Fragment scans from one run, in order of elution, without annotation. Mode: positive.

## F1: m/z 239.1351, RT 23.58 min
mass/charge | Abundance
133.1071 | 1000
89.0981 | 365
177.0531 | 273
195.1091 | 98
151.2001 | 74
221.1571 | 33
133.8911 | 15

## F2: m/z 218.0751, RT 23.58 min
mass/charge | Abundance
172.1651 | 1000
190.1291 | 541
200.1171 | 156
173.1191 | 137
162.1000 | 132
144.1461 | 118
164.0161 | 103
136.1430 | 80
166.0210 | 80
191.1171 | 74
177.1070 | 73
138.0000 | 68
134.0910 | 54
160.0951 | 52
189.1001 | 52
199.0310 | 49
161.0730 | 38
176.0010 | 38
201.0801 | 37
148.0860 | 34
159.0461 | 30
175.0450 | 29
137.0231 | 27
145.0611 | 26
188.1221 | 21
135.0140 | 15
154.0720 | 15
163.0511 | 15
131.0670 | 15
171.1020 | 13
150.1080 | 11
202.1040 | 11
146.0400 | 11
149.0540 | 10

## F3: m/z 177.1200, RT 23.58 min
mass/charge | Abundance
148.0931 | 1000
134.0030 | 531
162.9881 | 418
149.0680 | 303
150.1390 | 257
161.9911 | 116
134.9451 | 100
158.9230 | 100
133.1001 | 94
130.9020 | 92
160.1480 | 89
136.1391 | 88
110.9510 | 84
121.0470 | 70
95.1020 | 50
171.9330 | 41
79.9940 | 40

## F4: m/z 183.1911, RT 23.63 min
mass/charge | Abundance
155.1321 | 1000
138.1511 | 957
127.0781 | 160
156.1591 | 102
70.0381 | 99
139.1181 | 77
98.1080 | 19

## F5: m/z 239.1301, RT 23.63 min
mass/charge | Abundance
133.1251 | 1000
89.1021 | 437
177.0931 | 273
195.0621 | 108
151.0151 | 76
221.1150 | 32

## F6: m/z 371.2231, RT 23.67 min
mass/charge | Abundance
133.0651 | 1000
177.0821 | 923
283.1831 | 354
327.1651 | 323
221.1111 | 228
265.0441 | 188
353.1831 | 163
178.0231 | 118
328.2591 | 71
309.1291 | 67
239.1581 | 55
134.0700 | 51
355.0690 | 37
356.0231 | 35
174.9340 | 28
130.9960 | 27
222.1321 | 26
354.3321 | 26
179.0911 | 19
284.1440 | 13

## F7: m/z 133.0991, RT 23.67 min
mass/charge | Abundance
105.0751 | 1000
123.1250 | 107
106.1031 | 102
78.9110 | 14
89.0360 | 10

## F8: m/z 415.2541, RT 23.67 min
mass/charge | Abundance
133.0481 | 1000
177.0421 | 892
371.1681 | 581
327.2521 | 452
221.1641 | 404
309.1481 | 340
265.1691 | 323
397.2031 | 164
283.0370 | 115
353.0830 | 109
174.9970 | 95
219.1480 | 48
161.0910 | 45
372.0760 | 42
131.1161 | 36
177.8571 | 32
328.2140 | 29
133.9121 | 29
308.1691 | 21
221.9960 | 15
266.9800 | 15
311.0680 | 15
240.0750 | 15
310.1970 | 11

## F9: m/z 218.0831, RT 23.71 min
mass/charge | Abundance
172.0861 | 1000
190.1191 | 552
162.1031 | 177
200.0751 | 161
173.0821 | 142
144.0541 | 142
138.0921 | 104
136.1331 | 99
191.0941 | 83
164.0741 | 76
147.1311 | 67
177.0511 | 65
189.0541 | 52
166.0361 | 51
161.0711 | 46
201.1131 | 46
162.9780 | 41
159.0250 | 36
148.0500 | 33
145.0601 | 33
134.0340 | 33
175.1050 | 33
188.0301 | 27
176.0451 | 25
199.0421 | 21
177.9791 | 20
171.1101 | 16
135.0151 | 15
174.2001 | 14
160.0600 | 13
133.1111 | 13
155.9711 | 12
156.8921 | 11
203.0461 | 11
146.0341 | 11
202.0021 | 10

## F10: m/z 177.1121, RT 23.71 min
mass/charge | Abundance
148.0961 | 1000
149.0821 | 458
131.0580 | 301
161.9610 | 247
162.9880 | 177
159.0490 | 173
159.9071 | 172
134.0711 | 144
121.1101 | 131
150.1390 | 119
161.0790 | 102
110.8630 | 79
136.1701 | 77
157.9970 | 74
119.9621 | 60
129.9660 | 39
93.0110 | 28
147.0730 | 27
107.0080 | 27

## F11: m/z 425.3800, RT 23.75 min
mass/charge | Abundance
407.3741 | 1000
339.2821 | 426
285.2751 | 388
229.2131 | 385
215.2391 | 313
369.3100 | 270
257.2310 | 267
217.1980 | 267
259.2491 | 247
203.1560 | 239
187.1240 | 221
159.1401 | 210
149.1001 | 210
343.3071 | 208
231.1900 | 203
201.1631 | 189
175.2011 | 180
173.1551 | 179
383.3121 | 177
301.2470 | 170
289.0301 | 165
315.3141 | 159
243.1810 | 149
177.1601 | 144
327.2591 | 141
329.2810 | 128
408.4160 | 125
163.1621 | 119
147.1171 | 115
191.1521 | 115
161.1681 | 114
145.1061 | 106
189.2050 | 106
351.2751 | 104
135.1601 | 103
269.3061 | 100

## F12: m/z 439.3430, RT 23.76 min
mass/charge | Abundance
421.2811 | 1000
422.3430 | 175
353.2470 | 169
259.1620 | 168
231.1601 | 167
411.2991 | 146
383.3820 | 140
357.3120 | 137
217.1290 | 108
215.1510 | 108
229.2251 | 100
203.1180 | 98
161.1610 | 94
245.1451 | 84
163.1081 | 84
173.1451 | 83
343.2901 | 82
213.1471 | 79
175.0720 | 77
159.1341 | 76
241.1530 | 72
201.1920 | 71
285.1100 | 69
335.2681 | 68
412.3481 | 67
297.2840 | 67
369.3221 | 67
341.3170 | 65
243.1591 | 61
147.1841 | 61
315.2791 | 58
283.2360 | 57
381.2671 | 57
355.2360 | 56
189.1061 | 55
351.3351 | 55

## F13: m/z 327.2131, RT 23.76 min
mass/charge | Abundance
133.0201 | 1000
177.1520 | 482
221.1531 | 182
239.0851 | 172
283.1951 | 152
309.1880 | 94
265.1181 | 75
195.1811 | 33
240.0651 | 32
134.0691 | 28
284.1260 | 20
222.0211 | 15
117.1041 | 13
89.1120 | 12
174.9941 | 10

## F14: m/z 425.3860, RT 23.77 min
mass/charge | Abundance
407.3351 | 1000
285.2321 | 398
259.2581 | 383
217.2061 | 349
215.2131 | 332
229.2251 | 320
339.3291 | 277
231.2371 | 221
383.3631 | 212
257.2130 | 203
189.1941 | 203
177.1801 | 203
187.1530 | 198
301.2281 | 191
343.2641 | 177
159.1761 | 168
175.1891 | 162
173.1051 | 159
203.2350 | 157
191.1340 | 157
369.3401 | 155
201.1781 | 150
315.2621 | 147
355.3170 | 142
327.2801 | 134
149.1531 | 132
243.2001 | 130
329.2721 | 129
163.1101 | 120
408.2471 | 113
213.1201 | 107
161.1921 | 104
283.2321 | 102
127.0961 | 97
341.2291 | 92
145.1541 | 91

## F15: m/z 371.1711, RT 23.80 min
mass/charge | Abundance
133.0781 | 1000
177.1221 | 994
327.2031 | 419
283.0930 | 388
221.1111 | 243
265.1471 | 225
353.2121 | 118
355.0851 | 76
309.0960 | 70
239.1381 | 65
356.0370 | 33
134.0311 | 20
219.1081 | 18
221.9970 | 17
175.1971 | 17
328.0240 | 15
223.1391 | 14
161.1931 | 13
131.0481 | 12

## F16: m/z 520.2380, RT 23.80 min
mass/charge | Abundance
502.2321 | 1000
395.2281 | 642
484.2591 | 267
504.0160 | 157
503.1800 | 144
281.9900 | 90
396.1050 | 78
281.0600 | 54
485.2501 | 45
505.0601 | 34
377.2270 | 19

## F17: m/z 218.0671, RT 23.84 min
mass/charge | Abundance
172.1010 | 1000
190.1121 | 529
200.0511 | 165
162.0431 | 140
173.0791 | 137
144.0861 | 126
191.0721 | 105
136.0661 | 90
164.0751 | 74
177.0391 | 64
147.1241 | 63
189.0841 | 56
165.9640 | 43
138.1211 | 39
161.1080 | 39
176.0151 | 35
134.0000 | 34
163.0401 | 30
159.0240 | 28
175.0901 | 28
201.0371 | 28
199.2341 | 27
171.1791 | 25
148.0921 | 22
144.9690 | 22
160.0540 | 21
135.0091 | 20
156.1131 | 18
174.0851 | 17
202.1091 | 16
184.0791 | 15
149.0911 | 13
157.0440 | 10

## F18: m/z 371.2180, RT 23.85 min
mass/charge | Abundance
133.0901 | 1000
177.0820 | 799
327.2220 | 361
283.2031 | 345
221.1721 | 267
265.1190 | 206
353.1831 | 175
309.2031 | 73
239.1261 | 65
177.8311 | 42
175.0391 | 32
131.0931 | 26
355.0441 | 25
195.0661 | 23
219.2141 | 16
328.1721 | 15

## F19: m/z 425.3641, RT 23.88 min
mass/charge | Abundance
407.3761 | 1000
339.3100 | 442
289.0081 | 437
285.1821 | 423
215.1941 | 366
229.2201 | 335
217.1230 | 309
343.2941 | 261
189.2031 | 260
259.1691 | 255
231.1341 | 246
243.2441 | 239
201.2551 | 215
329.2921 | 186
175.0821 | 172
177.0451 | 167
315.2691 | 157
369.4301 | 154
355.2961 | 153
145.0211 | 142
159.0571 | 141
187.1090 | 134
163.1161 | 131
275.3240 | 127
245.1420 | 123
173.1941 | 120
191.2391 | 108
303.3401 | 98
287.2960 | 97
383.4641 | 93
356.8251 | 86
257.2010 | 84
213.2631 | 81
227.2390 | 81
247.3061 | 73
283.1530 | 71

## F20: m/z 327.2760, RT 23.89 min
mass/charge | Abundance
133.1111 | 1000
177.1001 | 454
221.2101 | 222
239.1381 | 193
283.1241 | 182
309.1180 | 80
133.9731 | 59
265.1100 | 43
178.1200 | 22
195.1341 | 22
240.0190 | 19
89.0671 | 16
284.1261 | 15
222.1031 | 14
131.1261 | 13
175.0601 | 11

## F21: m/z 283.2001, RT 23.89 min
mass/charge | Abundance
133.0991 | 1000
177.0701 | 901
89.0871 | 513
239.1551 | 172
195.1390 | 165
221.0941 | 71
265.1360 | 68
177.9311 | 29
134.1240 | 29
151.1060 | 20
195.9440 | 18
131.0421 | 12
175.1901 | 11

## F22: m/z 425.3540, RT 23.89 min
mass/charge | Abundance
407.3780 | 1000
285.2650 | 355
215.1851 | 281
217.1591 | 266
369.2931 | 262
339.3141 | 228
187.0700 | 218
257.2101 | 212
327.2490 | 193
229.1791 | 185
175.0881 | 180
408.3690 | 177
343.2480 | 169
283.2211 | 164
231.1391 | 164
259.2360 | 163
355.3141 | 160
203.2251 | 158
383.2740 | 148
301.2300 | 147
177.1431 | 138
201.1501 | 138
191.2311 | 132
159.1101 | 125
145.1011 | 119
341.1931 | 119
255.3051 | 111
303.1960 | 104
243.2440 | 98
189.1221 | 97
135.1410 | 95
271.2021 | 94
315.2941 | 86
173.1070 | 86
309.2130 | 84
323.2040 | 83

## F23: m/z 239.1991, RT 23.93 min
mass/charge | Abundance
133.0821 | 1000
89.0881 | 373
177.1191 | 284
151.1281 | 99
195.1491 | 95
221.0361 | 44
133.9581 | 36
178.1350 | 17

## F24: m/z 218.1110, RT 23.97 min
mass/charge | Abundance
172.0671 | 1000
190.0901 | 552
200.0721 | 193
162.0491 | 165
144.0311 | 144
173.0620 | 132
177.0931 | 80
164.1001 | 79
138.0931 | 68
136.0661 | 64
147.0881 | 54
190.9051 | 53
201.0651 | 46
166.0590 | 43
189.2040 | 38
163.0391 | 34
134.1151 | 34
148.1381 | 30
160.1411 | 30
176.1161 | 28
161.0780 | 26
158.9071 | 22
175.0831 | 19
178.1101 | 16
139.0881 | 13
184.1631 | 13
145.1910 | 12
187.0701 | 10

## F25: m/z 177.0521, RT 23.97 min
mass/charge | Abundance
148.0431 | 1000
134.0151 | 584
163.0381 | 488
149.1130 | 444
121.0971 | 187
122.0610 | 82
158.9790 | 64
135.0830 | 60
159.9840 | 56
160.9480 | 54
129.9010 | 39
170.9260 | 36
161.9460 | 34

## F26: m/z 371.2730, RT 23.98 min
mass/charge | Abundance
133.1131 | 1000
177.1181 | 998
283.1920 | 411
327.1960 | 390
221.1301 | 282
265.0970 | 248
353.1991 | 162
309.2401 | 82
239.1121 | 57
178.0531 | 50
175.1901 | 45
195.0961 | 45
355.1311 | 42
328.0820 | 37
222.0861 | 35
131.0361 | 29
284.1681 | 20
354.0261 | 15
356.4041 | 13

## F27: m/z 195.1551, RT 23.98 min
mass/charge | Abundance
89.0621 | 1000
133.0240 | 988
177.0991 | 493
151.1241 | 204
107.0411 | 129
133.9861 | 24
178.0941 | 11

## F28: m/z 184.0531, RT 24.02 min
mass/charge | Abundance
86.0321 | 1000
125.0071 | 271
59.9751 | 134
71.0511 | 35
166.0391 | 33
86.9991 | 28
104.1110 | 13

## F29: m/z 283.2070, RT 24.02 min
mass/charge | Abundance
133.1011 | 1000
177.1011 | 807
89.0711 | 524
195.1001 | 183
239.0941 | 164
221.1051 | 85
265.1461 | 59
178.0780 | 32
239.9951 | 25
134.1261 | 24
131.1501 | 16
196.0641 | 15
151.1381 | 14
90.0581 | 11

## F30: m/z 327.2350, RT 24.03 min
mass/charge | Abundance
133.1061 | 1000
177.0791 | 529
239.1641 | 227
221.1511 | 212
283.1811 | 184
309.1641 | 66
265.1581 | 44
134.0921 | 34
195.1291 | 30
131.1110 | 26
284.0670 | 20
178.0581 | 18
89.0930 | 17
175.0641 | 14
222.1650 | 11
239.9761 | 11

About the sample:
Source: Trichophyton erinacei
Mass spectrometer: Orbitrap Fusion
Study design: Culture broth extracts of the dermatophyte Trichophyton erinacei type strain were profiled by LC-MS and molecular networking to detect beta-lactam antibiotics. A pure penicillin G standard was run for comparison.
Strain: IMI 101051
Material: culture broth extract
Medium: Sabouraud dextrose broth
Extract: HP-20 resin, acetone eluate
Title: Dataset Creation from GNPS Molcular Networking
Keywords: Hedgehog, Trichophyton, Benzylpenicillin
Repository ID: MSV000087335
